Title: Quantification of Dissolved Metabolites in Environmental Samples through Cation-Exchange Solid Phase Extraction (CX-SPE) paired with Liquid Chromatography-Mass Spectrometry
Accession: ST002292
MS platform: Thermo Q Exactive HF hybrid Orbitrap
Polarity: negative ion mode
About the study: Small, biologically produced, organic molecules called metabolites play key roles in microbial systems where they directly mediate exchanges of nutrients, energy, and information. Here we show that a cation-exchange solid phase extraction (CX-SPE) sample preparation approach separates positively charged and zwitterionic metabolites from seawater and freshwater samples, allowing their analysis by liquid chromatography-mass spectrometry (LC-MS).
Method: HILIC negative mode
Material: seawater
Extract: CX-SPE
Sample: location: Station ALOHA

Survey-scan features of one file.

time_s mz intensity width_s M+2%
209 116.928 4.3e5 26 -
209 137.035 2.8e5 37 -
209 201.998 1.1e5 13 -
209 94.040 7.3e4 10 -
209 212.016 5.1e4 10 -
212 183.992 3.4e5 11 -
212 149.046 1.4e5 12 -
212 109.051 9.0e4 9 -
212 165.981 7.1e4 11 -
212 134.059 6.7e4 10 -
212 84.027 6.3e4 9 -
212 151.039 5.3e4 12 -
212 140.046 5.0e4 15 -
213 130.040 3.7e5 7 -
213 163.062 3.4e5 6 -
213 148.051 3.4e5 12 -
213 133.051 3.3e5 6 -
213 118.040 3.1e5 8 -
213 147.067 2.8e5 5 -
213 186.078 2.4e5 7 -
213 122.035 2.4e5 13 -
213 130.938 1.7e5 8 -
213 177.078 1.6e5 6 -
213 134.072 1.2e5 5 -
213 337.331 7.2e4 75 -
213 174.067 6.7e4 7 -
213 188.094 6.7e4 6 -
213 151.062 6.5e4 6 -
213 227.002 5.5e4 17 -
213 227.105 5.4e4 9 -
213 181.017 5.3e4 16 -
213 137.046 5.3e4 5 -
213 183.030 5.0e4 14 -
213 138.030 4.9e4 15 -
214 90.009 1.9e5 6 -
216 142.014 2.6e5 11 -
216 141.074 8.4e4 21 -
216 163.006 7.9e4 17 -
219 186.078 4.3e5 9 -
219 134.035 4.2e5 10 -
219 124.051 3.8e5 9 -
219 122.035 3.6e5 9 -
219 111.055 3.5e5 7 -
219 90.009 3.4e5 9 -
219 108.056 3.2e5 9 -
219 173.083 3.1e5 9 -
219 107.024 3.0e5 9 -
219 93.008 2.8e5 7 -
219 65.997 2.7e5 7 -
219 162.067 2.6e5 7 -
219 177.078 2.6e5 9 -
219 172.062 2.4e5 12 -
219 99.019 2.4e5 7 -
219 97.040 2.4e5 8 -
219 189.078 2.3e5 9 -
219 135.067 2.3e5 9 -
219 144.056 2.2e5 11 -
219 134.072 2.2e5 7 -
219 198.078 2.1e5 13 -
219 121.040 2.1e5 9 -
219 116.024 2.0e5 9 -
219 187.062 1.9e5 9 -
219 161.083 1.8e5 10 -
219 184.062 1.5e5 10 -
219 160.062 1.4e5 8 -
219 160.051 1.4e5 14 -
219 74.024 1.4e5 7 -
219 190.073 1.4e5 11 -
219 146.035 1.4e5 11 -
219 216.089 1.3e5 13 -
219 87.019 1.3e5 12 -
219 200.094 1.3e5 20 -
219 133.040 1.3e5 10 -
219 161.046 1.2e5 11 -
219 84.044 1.0e5 23 -
219 84.019 1.0e5 15 -
219 127.050 8.5e4 9 -
219 191.057 6.8e4 24 -
219 211.277 6.4e4 34 -
219 150.030 5.4e4 37 -
219 172.891 5.0e4 6 -
220 118.040 4.4e5 19 -
220 162.078 2.2e5 9 -
220 210.060 2.1e5 25 -
220 174.078 1.6e5 7 -
220 119.061 1.5e5 9 -
220 167.053 1.2e5 13 -
220 158.047 1.1e5 12 -
220 188.057 1.0e5 7 -
220 158.072 1.0e5 17 -
220 117.020 9.7e4 7 -
220 228.089 9.2e4 16 -
220 115.029 8.5e4 16 -
220 152.046 8.0e4 8 -
220 122.071 7.3e4 34 -
220 147.031 7.1e4 18 -
220 140.046 6.7e4 17 -
220 176.057 6.6e4 7 -
220 243.100 6.1e4 9 -
220 178.062 5.8e4 8 -
220 125.071 5.3e4 9 -
220 229.018 5.2e4 8 -
220 196.016 5.0e4 19 -
221 169.069 3.6e5 18 -
221 174.513 7.3e4 17 -
222 95.024 3.4e5 20 -
222 96.056 3.1e5 9 -
222 138.067 2.8e5 9 -
222 175.062 2.7e5 11 -
222 149.046 2.7e5 9 -
222 146.072 2.6e5 12 -
222 108.019 2.4e5 6 -
222 67.029 2.2e5 9 -
222 69.008 2.0e5 14 -
222 125.035 1.4e5 9 -
222 135.056 1.3e5 12 -
222 92.032 1.0e5 15 -
222 149.083 8.7e4 19 -
222 187.073 8.5e4 12 -
222 135.030 7.6e4 11 -
222 123.019 7.1e4 27 -
222 112.039 6.7e4 13 -
222 193.073 6.2e4 8 -
222 242.105 5.8e4 14 -
222 121.059 5.6e4 9 -
222 151.051 5.5e4 22 -
223 139.006 3.9e5 61 -
223 154.014 1.3e5 9 -
223 133.065 8.3e4 70 -
223 139.998 6.9e4 7 -
223 61.026 6.1e4 16 -
223 165.041 5.9e4 38 -
223 110.939 5.1e4 67 -
223 242.049 5.1e4 23 -
223 99.055 4.9e4 89 -
224 215.002 3.6e5 12 -
224 242.013 3.5e5 12 -
224 230.013 1.9e5 11 -
224 189.981 1.5e5 9 -
224 221.082 1.4e5 9 -
224 127.076 8.0e4 11 -
224 212.133 7.4e4 41 -
224 217.505 6.4e4 26 -
224 202.010 6.4e4 11 -
224 122.024 6.0e4 57 -
224 171.041 5.8e4 5 -
224 61.009 5.1e4 21 -
224 136.051 2.9e5 18 -
224 246.008 2.1e5 9 -
224 155.071 1.5e5 6 -
224 89.013 1.5e5 24 -
224 210.079 1.1e5 16 -
224 119.024 1.1e5 11 -
224 156.056 1.1e5 12 -
224 199.062 6.4e4 14 -
224 212.877 6.0e4 88 -
224 140.985 5.8e4 49 -
224 154.062 5.3e4 9 -
225 61.017 1.8e5 5 -
225 167.002 1.2e5 9 -
225 241.085 5.2e4 9 -
226 61.002 2.2e5 8 -
226 167.053 1.3e5 6 -
226 182.046 5.5e4 23 -
227 155.988 3.3e5 5 -
227 103.039 1.6e5 26 -
227 226.990 1.2e5 5 -
227 209.987 9.0e4 5 -
227 439.086 7.7e4 4 -
227 212.016 5.7e4 10 -
227 135.044 5.2e4 13 -
228 193.050 8.3e4 7 -
228 229.084 6.1e4 17 -
228 124.039 5.1e4 53 -
228 194.999 5.0e4 9 -
229 207.066 1.4e5 6 -
229 227.174 6.9e4 35 -
229 111.008 4.9e4 18 -
230 347.035 1.4e5 7 -
230 170.975 1.1e5 11 -
230 153.030 7.0e4 28 -
230 106.980 6.4e4 7 -
230 157.086 5.9e4 57 -
230 421.170 5.5e4 25 -
230 109.941 5.3e4 101 -
231 173.013 3.2e5 8 -
231 121.954 2.2e5 9 -
231 225.052 9.5e4 8 -
231 196.065 8.7e4 12 -
231 243.993 8.6e4 34 -
231 283.639 7.6e4 133 -
231 61.027 7.5e4 24 -
231 135.030 7.3e4 5 -
231 76.987 7.0e4 9 -
231 178.050 6.8e4 40 -
231 212.002 5.7e4 15 -
231 156.996 5.4e4 68 -
231 162.959 5.1e4 60 -
232 95.951 1.6e5 11 -
232 224.044 1.3e5 6 -
232 167.038 1.1e5 18 -
232 322.040 1.0e5 7 -
232 122.975 7.9e4 11 -
232 229.063 7.2e4 28 -
232 108.045 6.0e4 32 -
232 205.042 6.0e4 43 -
232 206.513 5.7e4 11 -
233 213.520 9.8e4 28 -
233 182.510 8.7e4 23 -
233 303.034 5.1e4 5 -
234 164.035 2.4e5 9 -
235 182.009 1.6e5 18 -
235 160.515 6.1e4 9 -
236 200.002 2.8e5 11 -
236 61.115 1.9e5 32 -
236 355.099 1.4e5 164 -
236 110.975 6.3e4 10 -
237 116.928 4.1e5 28 -
237 115.039 2.9e5 49 -
237 194.076 1.0e5 37 -
237 119.034 7.2e4 25 -
237 200.173 6.6e4 46 -
237 100.003 5.8e4 17 -
239 113.023 7.0e4 16 -
240 87.008 2.7e5 122 -
240 183.067 1.2e5 7 -
240 292.907 1.1e5 21 -
240 244.988 7.2e4 26 -
240 237.090 6.6e4 37 -
240 243.100 6.5e4 71 -
240 260.130 5.7e4 77 -
240 159.030 5.2e4 9 -
240 257.240 5.2e4 66 -
240 226.073 5.0e4 10 -
241 167.053 1.5e5 24 -
241 183.510 1.0e5 20 -
242 116.029 1.4e5 6 -
243 139.006 3.9e5 27 -
245 116.928 3.9e5 7 -
245 194.906 1.5e5 63 -
245 168.030 1.5e5 17 -
246 122.035 1.7e5 6 -
246 226.010 6.2e4 5 -
246 149.083 5.3e4 9 -
247 95.975 6.7e4 82 -
247 156.066 6.5e4 66 -
250 122.035 3.1e5 22 -
250 138.067 2.6e5 5 -
250 168.992 2.1e5 19 -
250 134.072 1.9e5 8 -
250 160.062 1.5e5 4 -
250 135.030 8.7e4 9 -
251 258.922 5.0e4 111 -
252 243.009 1.1e5 17 -
252 215.999 6.7e4 27 -
252 167.002 6.4e4 22 -
252 138.030 5.3e4 10 -
253 116.928 3.9e5 56 -
253 256.029 2.0e5 21 -
253 194.046 1.1e5 23 -
253 162.982 8.5e4 14 -
253 225.077 5.2e4 60 -
254 61.116 1.6e5 17 -
254 210.932 9.1e4 56 -
254 210.501 7.3e4 16 -
254 144.004 5.7e4 10 -
257 209.999 3.1e5 49 -
258 79.956 2.6e5 10 -
258 192.030 2.0e5 20 -
258 213.007 8.3e4 15 -
258 210.019 7.8e4 10 -
259 167.053 1.4e5 37 -
259 125.899 8.0e4 24 -
259 181.991 7.7e4 15 -
259 215.093 5.1e4 13 -
261 137.035 1.7e5 25 -
261 146.024 1.4e5 29 -
261 108.019 1.2e5 5 -
261 108.995 7.7e4 17 -
261 194.940 5.7e4 10 -
261 96.969 5.4e4 28 -
261 193.073 5.1e4 11 -
261 150.030 4.9e4 23 -
262 96.959 3.7e5 14 -
262 155.943 2.7e5 11 -
262 188.094 8.2e4 15 -
262 115.029 6.7e4 10 -
262 201.006 6.6e4 18 -
262 139.051 6.2e4 38 -
262 137.046 5.7e4 16 -
265 66.009 3.6e5 8 -
265 123.067 2.3e5 9 -
265 104.024 1.1e5 13 -
265 199.987 9.4e4 10 -
265 79.029 9.2e4 12 -
265 94.040 9.1e4 23 -
265 84.019 8.8e4 40 -
265 201.089 6.5e4 16 -
265 179.057 5.3e4 13 -
265 187.073 5.1e4 14 -
266 227.173 4.9e4 39 -
267 227.031 2.7e5 22 -
267 139.998 2.1e5 11 -
268 165.981 1.1e5 12 -
268 76.987 9.5e4 13 -
268 232.925 8.9e4 65 -
269 286.913 6.1e4 74 -
272 328.156 5.6e4 52 -
273 74.024 1.5e5 13 -
273 205.007 1.3e5 29 -
273 91.021 1.1e5 23 -
274 144.975 6.0e4 13 -
274 256.065 5.9e4 33 -
275 261.097 1.8e5 31 -
276 196.065 9.5e4 75 -
277 168.992 3.2e5 42 -
277 61.027 6.9e4 24 -
278 122.035 2.0e5 9 -
278 161.083 1.4e5 6 -
278 227.166 5.4e4 23 -
279 235.098 6.2e4 23 -
280 174.954 6.5e4 93 -
281 154.947 3.2e5 101 -
281 208.934 1.7e5 62 -
282 229.001 2.4e5 37 -
282 229.993 1.3e5 23 -
282 173.957 9.8e4 55 -
284 275.093 6.1e4 26 -
285 90.009 2.1e5 9 -
285 265.896 7.8e4 15 -
286 133.040 1.1e5 8 -
286 173.046 1.0e5 16 -
286 125.899 7.0e4 23 -
286 115.029 6.6e4 19 -
286 199.098 5.8e4 111 -
286 205.073 4.9e4 10 -
287 186.078 2.6e5 9 -
287 108.056 2.1e5 8 -
287 135.067 1.9e5 8 -
287 162.078 1.6e5 13 -
287 61.116 1.4e5 16 -
287 109.051 1.1e5 13 -
287 193.494 8.2e4 32 -
287 204.089 8.0e4 16 -
287 185.045 7.7e4 45 -
287 61.027 6.6e4 9 -
287 218.105 6.1e4 12 -
287 179.057 5.1e4 22 -
288 100.960 5.6e4 24 -
289 135.056 1.0e5 9 -
290 89.013 1.3e5 15 -
290 72.992 9.6e4 58 -
290 188.990 8.4e4 29 -
290 203.489 5.7e4 34 -
290 199.062 5.2e4 18 -
290 187.073 4.9e4 24 -
291 212.019 6.8e4 22 -
291 237.090 5.6e4 13 -
291 226.010 4.9e4 47 -
292 183.992 1.0e5 10 -
293 142.040 7.7e4 17 -
293 226.018 7.5e4 18 -
293 227.105 6.8e4 13 -
293 155.035 6.5e4 47 -
293 176.083 5.5e4 27 -
293 182.047 5.0e4 9 -
294 118.040 4.4e5 5 -
294 148.051 4.2e5 5 -
294 131.035 4.1e5 4 -
294 171.067 4.0e5 14 -
294 134.035 3.5e5 14 -
294 159.067 3.4e5 4 -
294 122.035 3.3e5 4 -
294 147.067 3.3e5 4 -
294 107.024 2.9e5 4 -
294 139.032 2.5e5 27 -
294 156.989 2.1e5 18 -
294 177.078 2.1e5 4 -
294 162.067 2.0e5 5 -
294 146.072 1.9e5 4 -
294 175.062 1.9e5 4 -
294 189.078 1.9e5 12 -
294 144.056 1.9e5 6 -
294 172.062 1.9e5 4 -
294 93.008 1.9e5 4 -
294 149.046 1.8e5 5 -
294 116.024 1.6e5 4 -
294 198.078 1.5e5 4 -
294 174.078 1.2e5 4 -
294 69.008 1.2e5 4 -
294 119.061 1.2e5 14 -
294 146.035 1.1e5 13 -
294 185.083 1.1e5 13 -
294 202.073 1.1e5 7 -
294 225.089 9.9e4 16 -
294 160.051 9.9e4 14 -
294 156.056 9.5e4 16 -
294 183.067 9.3e4 15 -
294 201.078 8.5e4 12 -
294 119.024 8.2e4 25 -
